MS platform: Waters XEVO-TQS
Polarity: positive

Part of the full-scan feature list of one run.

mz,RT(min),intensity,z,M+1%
687.075,11.23,9.9e6,-,-
388.848,11.23,9.4e6,-,-
536.781,11.23,9.1e6,-,-
832.818,11.23,8.9e6,-,-
612.185,11.34,1.4e7,-,-
612.441,11.34,9.9e6,-,-
611.545,11.50,1.5e7,-,-
832.690,11.50,9.9e6,-,-
687.011,11.55,1.1e7,-,-
488.709,11.55,9.5e6,-,-
832.434,11.55,8.3e6,-,-
832.626,11.60,9.9e6,-,-
832.114,11.60,9.6e6,-,-
832.498,11.60,8.5e6,-,-
430.201,11.65,1.1e7,-,-
760.427,11.65,1.0e7,-,-
750.826,11.65,8.9e6,-,-
832.242,11.65,8.7e6,-,-
542.030,11.71,9.4e6,-,-
832.178,11.76,1.0e7,-,-
686.627,11.76,9.9e6,-,-
401.779,11.76,9.7e6,-,-
831.602,11.76,9.2e6,-,-
760.363,11.76,8.4e6,-,-
609.369,11.81,1.0e7,-,-
577.876,11.81,9.1e6,-,-
612.313,11.86,1.4e7,-,-
686.499,11.86,1.2e7,-,-
686.691,11.86,1.1e7,-,-
686.755,11.86,1.1e7,-,-
831.730,11.86,1.1e7,-,-
430.393,11.86,9.6e6,-,-
389.297,11.86,9.4e6,-,-
831.666,11.92,9.3e6,-,-
536.909,11.92,8.2e6,-,-
751.146,11.97,9.5e6,-,-
513.673,11.97,9.5e6,-,-
430.073,12.02,9.3e6,-,-
334.884,12.02,9.2e6,-,-
408.309,12.02,7.8e6,-,-
686.947,12.08,9.7e6,-,-
389.425,12.08,8.5e6,-,-
363.114,12.08,8.1e6,-,-
750.826,12.13,8.6e6,-,-
750.890,12.18,8.9e6,-,-
335.268,12.18,8.3e6,-,-
388.848,12.29,9.1e6,-,-
430.329,12.34,1.2e7,-,-
388.912,12.34,8.7e6,-,-
513.673,12.39,1.0e7,-,-
363.307,12.39,8.5e6,-,-
687.139,12.44,8.8e6,-,-
687.267,12.44,7.3e6,-,-
542.606,12.50,9.6e6,-,-
759.659,12.50,8.7e6,-,-
363.050,12.50,8.0e6,-,-
751.274,12.50,7.8e6,-,-
541.966,12.55,8.9e6,-,-
571.411,12.55,8.7e6,-,-
331.555,12.55,8.5e6,-,-
570.963,12.60,9.3e6,-,-
571.347,12.60,7.7e6,-,-
760.171,12.66,1.0e7,-,-
571.219,12.66,9.7e6,-,-
388.976,12.66,9.4e6,-,-
751.018,12.66,8.7e6,-,-
751.082,12.66,8.6e6,-,-
750.954,12.71,1.2e7,-,-
750.698,12.71,9.2e6,-,-
751.338,12.71,7.7e6,-,-
305.692,12.71,7.4e6,-,-
686.499,12.76,7.1e6,-,-
488.709,12.81,9.3e6,-,-
750.762,12.87,8.7e6,-,-
542.734,12.87,8.6e6,-,-
430.457,12.87,8.0e6,-,-
612.441,12.92,8.4e6,-,-
687.203,12.92,8.2e6,-,-
571.155,12.92,8.1e6,-,-
686.371,12.92,7.8e6,-,-
325.857,12.97,9.2e6,-,-
751.210,13.08,8.7e6,-,-
363.435,13.13,7.4e6,-,-
759.275,13.24,9.2e6,-,-
542.670,13.29,8.7e6,-,-
686.883,13.34,1.0e7,-,-
687.139,13.34,9.4e6,-,-
430.137,13.34,8.9e6,-,-
363.179,13.34,8.8e6,-,-
686.563,13.39,9.2e6,-,-
759.659,13.39,9.1e6,-,-
686.691,13.39,8.3e6,-,-
331.555,13.45,8.8e6,-,-
687.011,13.50,9.9e6,-,-
569.875,13.55,9.4e6,-,-
362.922,13.66,9.2e6,-,-
389.169,13.66,9.1e6,-,-
686.819,13.66,8.6e6,-,-
759.403,13.71,9.1e6,-,-
430.393,13.82,7.9e6,-,-
759.915,13.87,8.6e6,-,-
759.979,13.92,9.3e6,-,-
757.483,13.92,8.9e6,-,-
513.673,13.92,8.7e6,-,-
139.305,13.97,8.1e6,-,-
334.948,13.97,7.7e6,-,-
335.268,14.03,8.0e6,-,-
199.165,14.08,9.7e6,-,-
571.539,14.13,8.3e6,-,-
325.857,14.13,8.0e6,-,-
759.531,14.18,9.4e6,-,-
571.219,14.29,8.6e6,-,-
687.011,14.29,8.5e6,-,-
388.848,14.40,9.6e6,-,-
687.075,14.40,8.0e6,-,-
686.371,14.40,8.0e6,-,-
198.845,14.45,9.4e6,-,-
430.393,14.50,8.8e6,-,-
139.305,14.55,7.8e6,-,-
571.475,14.66,8.5e6,-,-
